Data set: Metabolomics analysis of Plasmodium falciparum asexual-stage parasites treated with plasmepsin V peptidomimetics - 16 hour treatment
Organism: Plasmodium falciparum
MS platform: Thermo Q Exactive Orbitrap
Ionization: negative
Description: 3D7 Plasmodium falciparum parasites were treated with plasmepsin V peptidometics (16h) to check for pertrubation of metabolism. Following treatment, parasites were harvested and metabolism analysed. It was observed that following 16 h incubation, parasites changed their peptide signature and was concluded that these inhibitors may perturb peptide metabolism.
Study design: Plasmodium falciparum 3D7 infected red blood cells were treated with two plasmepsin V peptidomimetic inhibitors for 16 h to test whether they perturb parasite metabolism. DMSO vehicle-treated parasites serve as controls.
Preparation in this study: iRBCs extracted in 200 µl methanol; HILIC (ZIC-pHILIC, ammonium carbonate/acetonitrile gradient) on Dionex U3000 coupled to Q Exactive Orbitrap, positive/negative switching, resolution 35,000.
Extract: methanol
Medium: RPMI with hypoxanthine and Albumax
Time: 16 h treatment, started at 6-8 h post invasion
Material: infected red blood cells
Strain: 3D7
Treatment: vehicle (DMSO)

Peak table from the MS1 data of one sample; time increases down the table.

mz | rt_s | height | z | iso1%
194.082 | 263 | 1.0e5 | - | -
208.098 | 263 | 9.5e4 | - | -
351.033 | 263 | 8.4e4 | - | -
297.124 | 263 | 8.3e4 | - | -
602.309 | 263 | 8.1e4 | - | -
570.380 | 263 | 7.6e4 | - | -
239.075 | 263 | 5.0e4 | - | -
578.309 | 264 | 2.9e5 | 1 | 36
277.018 | 264 | 2.9e5 | - | -
431.218 | 264 | 1.9e5 | - | -
684.273 | 264 | 1.4e5 | - | -
726.539 | 264 | 5.6e4 | - | -
409.235 | 265 | 2.4e5 | 1 | 20
188.957 | 265 | 1.5e5 | - | -
481.232 | 265 | 8.3e4 | - | -
167.108 | 265 | 4.8e4 | - | -
662.291 | 266 | 2.3e5 | 1 | 32
457.234 | 266 | 1.4e5 | - | -
224.057 | 266 | 1.4e5 | - | -
476.278 | 266 | 1.4e5 | - | -
398.328 | 266 | 1.2e5 | - | -
222.077 | 266 | 1.2e5 | - | -
789.564 | 266 | 1.0e5 | - | -
768.257 | 266 | 9.0e4 | - | -
871.587 | 266 | 8.8e4 | - | -
407.146 | 266 | 7.3e4 | - | -
526.316 | 267 | 2.0e5 | 1 | 39
554.310 | 267 | 1.1e5 | - | -
485.265 | 267 | 9.9e4 | - | -
192.067 | 268 | 2.9e5 | - | -
299.104 | 268 | 1.4e5 | - | -
397.076 | 268 | 1.1e5 | - | -
463.048 | 268 | 8.6e4 | - | -
1008.505 | 268 | 7.3e4 | - | -
357.083 | 269 | 2.4e5 | - | -
353.112 | 269 | 1.1e5 | - | -
298.114 | 269 | 1.1e5 | - | -
143.035 | 269 | 9.6e4 | - | -
453.283 | 270 | 1.1e5 | - | -
442.864 | 270 | 8.0e4 | - | -
674.486 | 270 | 7.9e4 | - | -
266.067 | 270 | 7.8e4 | - | -
542.346 | 271 | 1.5e5 | - | -
839.566 | 271 | 8.1e4 | - | -
714.479 | 272 | 2.6e5 | - | -
542.309 | 272 | 1.3e5 | - | -
239.140 | 272 | 1.0e5 | - | -
789.547 | 272 | 8.8e4 | - | -
337.331 | 272 | 7.2e4 | - | -
579.814 | 272 | 7.1e4 | - | -
141.092 | 273 | 2.0e5 | - | -
268.606 | 273 | 1.4e5 | - | -
559.815 | 273 | 8.5e4 | - | -
485.855 | 273 | 6.8e4 | - | -
145.087 | 273 | 1.3e5 | - | -
123.902 | 273 | 8.6e4 | - | -
806.498 | 273 | 7.2e4 | - | -
228.160 | 273 | 7.2e4 | - | -
96.970 | 273 | 7.2e4 | - | -
127.077 | 274 | 1.9e5 | - | -
271.108 | 274 | 1.8e5 | - | -
526.219 | 274 | 1.4e5 | - | -
213.113 | 274 | 1.3e5 | - | -
210.041 | 274 | 1.3e5 | - | -
431.868 | 274 | 1.1e5 | - | -
867.562 | 274 | 7.3e4 | - | -
162.056 | 274 | 7.0e4 | - | -
667.423 | 275 | 2.6e5 | 2 | 74
260.591 | 275 | 1.5e5 | - | -
381.203 | 275 | 1.5e5 | - | -
262.606 | 275 | 8.6e4 | - | -
226.072 | 275 | 7.6e4 | - | -
699.483 | 276 | 2.7e5 | 1 | 44
120.046 | 276 | 2.2e5 | - | -
194.082 | 276 | 1.3e5 | - | -
193.051 | 277 | 2.8e5 | - | -
154.087 | 277 | 2.3e5 | - | -
173.118 | 277 | 2.2e5 | - | -
201.113 | 277 | 2.2e5 | - | -
373.141 | 277 | 1.8e5 | - | -
783.464 | 277 | 1.6e5 | - | -
199.098 | 277 | 1.4e5 | - | -
188.972 | 277 | 1.3e5 | - | -
200.033 | 277 | 9.8e4 | - | -
557.293 | 278 | 2.9e5 | - | -
241.144 | 278 | 2.8e5 | - | -
185.082 | 278 | 2.7e5 | - | -
171.067 | 278 | 2.2e5 | - | -
173.082 | 278 | 2.2e5 | - | -
189.113 | 278 | 2.1e5 | - | -
227.129 | 278 | 2.1e5 | - | -
411.275 | 278 | 2.0e5 | - | -
254.590 | 278 | 2.0e5 | - | -
579.275 | 278 | 1.9e5 | - | -
639.345 | 278 | 1.9e5 | - | -
260.054 | 278 | 1.9e5 | - | -
259.119 | 278 | 1.8e5 | - | -
272.113 | 278 | 1.6e5 | - | -
217.108 | 278 | 1.4e5 | - | -
175.098 | 278 | 1.4e5 | - | -
183.103 | 278 | 1.4e5 | - | -
243.124 | 278 | 1.4e5 | - | -
345.109 | 278 | 1.3e5 | - | -
215.093 | 278 | 1.2e5 | - | -
510.187 | 278 | 1.2e5 | - | -
201.077 | 278 | 1.1e5 | - | -
169.087 | 278 | 6.8e4 | - | -
228.969 | 278 | 6.7e4 | - | -
227.092 | 278 | 6.5e4 | - | -
152.535 | 279 | 2.9e5 | - | -
389.135 | 279 | 2.6e5 | - | -
143.072 | 279 | 2.4e5 | - | -
380.257 | 279 | 1.7e5 | - | -
226.109 | 279 | 1.7e5 | - | -
569.266 | 279 | 1.7e5 | - | -
159.066 | 279 | 1.3e5 | - | -
129.056 | 279 | 1.2e5 | - | -
188.912 | 279 | 1.2e5 | - | -
170.082 | 279 | 1.2e5 | - | -
228.895 | 279 | 1.0e5 | - | -
378.242 | 279 | 6.1e4 | - | -
119.050 | 279 | 5.1e4 | - | -
157.051 | 280 | 1.4e5 | - | -
261.136 | 280 | 1.0e5 | - | -
186.114 | 280 | 9.1e4 | - | -
224.166 | 281 | 1.7e5 | - | -
188.963 | 281 | 1.3e5 | - | -
269.928 | 281 | 9.8e4 | - | -
100.993 | 281 | 7.4e4 | - | -
848.666 | 282 | 1.4e5 | - | -
188.922 | 283 | 3.0e5 | - | -
228.908 | 283 | 2.3e5 | - | -
122.958 | 283 | 1.6e5 | - | -
877.697 | 283 | 1.3e5 | - | -
100.978 | 283 | 1.1e5 | - | -
441.864 | 284 | 2.2e5 | - | -
188.916 | 284 | 1.7e5 | - | -
228.901 | 284 | 1.3e5 | - | -
122.976 | 284 | 1.3e5 | - | -
524.869 | 284 | 1.1e5 | - | -
100.997 | 284 | 1.0e5 | - | -
143.035 | 284 | 1.0e5 | - | -
294.959 | 284 | 9.1e4 | - | -
792.542 | 284 | 5.0e4 | - | -
313.918 | 285 | 2.9e5 | - | -
188.968 | 285 | 2.2e5 | - | -
122.983 | 285 | 1.5e5 | - | -
695.511 | 285 | 1.5e5 | - | -
163.964 | 285 | 1.2e5 | - | -
273.925 | 285 | 1.2e5 | - | -
122.953 | 285 | 1.1e5 | - | -
206.983 | 285 | 8.7e4 | - | -
184.996 | 285 | 4.9e4 | - | -
166.981 | 285 | 4.8e4 | - | -
613.801 | 285 | 2.3e5 | - | -
188.907 | 285 | 2.2e5 | - | -
228.888 | 285 | 1.8e5 | - | -
100.973 | 285 | 9.4e4 | - | -
537.833 | 285 | 8.6e4 | - | -
294.841 | 285 | 8.3e4 | - | -
206.913 | 285 | 6.9e4 | - | -
822.492 | 285 | 5.3e4 | - | -
188.957 | 286 | 2.9e5 | - | -
682.594 | 286 | 9.3e4 | - | -
359.125 | 287 | 2.3e5 | - | -
167.961 | 287 | 2.2e5 | - | -
303.909 | 287 | 1.4e5 | - | -
732.094 | 287 | 1.2e5 | - | -
325.904 | 287 | 9.6e4 | - | -
250.037 | 287 | 9.6e4 | - | -
272.019 | 287 | 4.8e4 | - | -
173.045 | 288 | 4.7e4 | - | -
187.007 | 289 | 2.8e5 | - | -
188.954 | 289 | 2.3e5 | - | -
169.098 | 289 | 1.8e5 | - | -
473.859 | 289 | 1.5e5 | - | -
714.510 | 289 | 1.2e5 | - | -
179.059 | 289 | 1.0e5 | - | -
222.915 | 289 | 9.8e4 | - | -
495.842 | 289 | 8.7e4 | - | -
156.943 | 289 | 8.5e4 | - | -
486.855 | 289 | 4.7e4 | - | -
124.972 | 290 | 1.7e5 | - | -
268.117 | 290 | 1.1e5 | - | -
402.872 | 291 | 2.9e5 | - | -
441.891 | 292 | 9.7e4 | - | -
91.639 | 292 | 6.6e4 | - | -
188.925 | 293 | 2.6e5 | - | -
145.979 | 293 | 1.7e5 | - | -
188.974 | 293 | 1.2e5 | - | -
100.979 | 293 | 1.1e5 | - | -
643.799 | 293 | 1.1e5 | - | -
334.855 | 293 | 9.2e4 | - | -
206.930 | 293 | 8.2e4 | - | -
163.994 | 293 | 4.8e4 | - | -
844.728 | 294 | 1.5e5 | - | -
442.864 | 294 | 1.4e5 | - | -
897.710 | 294 | 1.2e5 | - | -
100.992 | 294 | 9.1e4 | - | -
122.986 | 294 | 8.1e4 | - | -
